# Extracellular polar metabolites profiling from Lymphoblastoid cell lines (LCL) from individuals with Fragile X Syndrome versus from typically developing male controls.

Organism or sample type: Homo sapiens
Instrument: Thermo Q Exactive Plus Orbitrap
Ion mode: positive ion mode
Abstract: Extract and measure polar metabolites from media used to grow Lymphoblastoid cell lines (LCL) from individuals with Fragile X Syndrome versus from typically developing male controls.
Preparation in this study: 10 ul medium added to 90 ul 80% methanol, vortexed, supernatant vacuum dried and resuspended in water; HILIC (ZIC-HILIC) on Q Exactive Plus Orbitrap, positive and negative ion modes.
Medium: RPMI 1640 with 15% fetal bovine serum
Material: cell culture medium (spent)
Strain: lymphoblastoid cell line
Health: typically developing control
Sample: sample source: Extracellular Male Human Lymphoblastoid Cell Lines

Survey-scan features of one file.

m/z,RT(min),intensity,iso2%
760.584,2.04,5.7e5,15
684.202,2.07,1.0e6,43
149.060,2.07,5.5e5,-
703.574,2.12,6.7e5,13
176.070,2.16,1.3e6,-
576.156,2.16,6.6e5,64
228.196,2.16,5.6e5,-
643.225,2.19,1.3e6,11
130.159,2.21,8.2e6,-
114.037,2.21,2.2e6,4
758.220,2.21,5.0e5,56
380.163,2.24,3.8e7,4
160.043,2.24,2.2e7,5
335.105,2.24,1.3e7,4
176.070,2.24,1.2e7,-
524.371,2.24,8.5e6,5
74.097,2.24,5.7e6,-
357.087,2.24,1.5e6,4
144.982,2.26,3.3e6,-
522.355,2.26,2.9e6,-
146.980,2.26,1.4e6,-
669.204,2.26,7.9e5,-
510.355,2.26,7.7e5,-
171.149,2.28,2.1e6,-
184.073,2.28,5.7e5,-
496.339,2.31,1.4e7,4
290.269,2.31,9.9e6,2
273.091,2.31,1.3e6,-
518.321,2.31,5.1e5,-
309.126,2.33,9.8e7,4
174.058,2.33,9.4e5,-
128.053,2.33,8.5e5,-
494.323,2.33,5.3e5,-
331.108,2.36,1.3e6,-
86.097,2.36,7.1e5,-
263.121,2.36,7.1e5,-
226.180,2.38,1.7e6,-
244.190,2.38,8.5e5,-
432.280,2.38,6.1e5,-
88.076,2.40,4.8e6,-
218.129,2.40,1.2e6,-
223.154,2.40,5.0e5,-
111.092,2.43,3.3e6,-
156.138,2.43,1.5e6,-
388.253,2.43,8.8e5,-
307.111,2.43,8.4e5,-
495.378,2.43,6.1e5,-
344.227,2.45,7.7e5,-
203.220,2.45,7.2e5,-
184.060,2.48,4.4e6,-
166.050,2.48,6.5e5,-
180.102,2.50,8.8e6,-
281.095,2.50,2.0e6,-
204.113,2.50,7.1e5,-
283.175,2.50,6.5e5,-
209.138,2.50,5.9e5,-
279.091,2.50,5.9e5,-
91.055,2.50,5.5e5,-
300.201,2.50,5.0e5,-
573.237,2.52,1.4e7,5
528.179,2.52,1.1e7,3
353.116,2.52,6.3e6,4
88.076,2.52,4.7e6,-
240.123,2.52,3.5e6,-
302.196,2.52,2.1e6,-
550.161,2.52,2.0e6,-
239.149,2.52,1.8e6,-
374.170,2.52,1.3e6,-
274.107,2.52,7.5e5,-
202.086,2.52,7.1e5,-
352.132,2.52,6.4e5,-
116.071,2.52,6.1e5,-
510.169,2.52,6.0e5,-
419.228,2.52,5.4e5,-
114.037,2.52,5.4e5,-
454.109,2.55,1.1e6,-
104.107,2.57,3.9e6,-
195.123,2.57,1.4e6,-
86.097,2.62,1.4e6,-
102.092,2.62,5.4e5,-
74.097,2.64,6.1e6,-
88.076,2.64,5.4e6,-
171.149,2.64,2.2e6,-
267.145,2.64,8.7e5,-
194.081,2.64,6.2e5,-
113.108,2.69,4.7e6,-
171.149,2.72,2.2e6,-
160.076,2.72,1.9e6,-
128.954,2.72,5.0e5,-
138.066,2.81,5.0e5,-
96.081,2.84,1.3e6,-
100.076,2.91,7.4e5,-
171.149,2.98,2.4e6,-
304.299,3.01,1.0e6,-
206.139,3.03,9.3e5,-
355.011,3.06,5.8e5,52
178.122,3.18,3.6e6,-
171.149,3.18,2.3e6,-
202.180,3.20,1.2e6,-
190.050,3.20,6.8e5,-
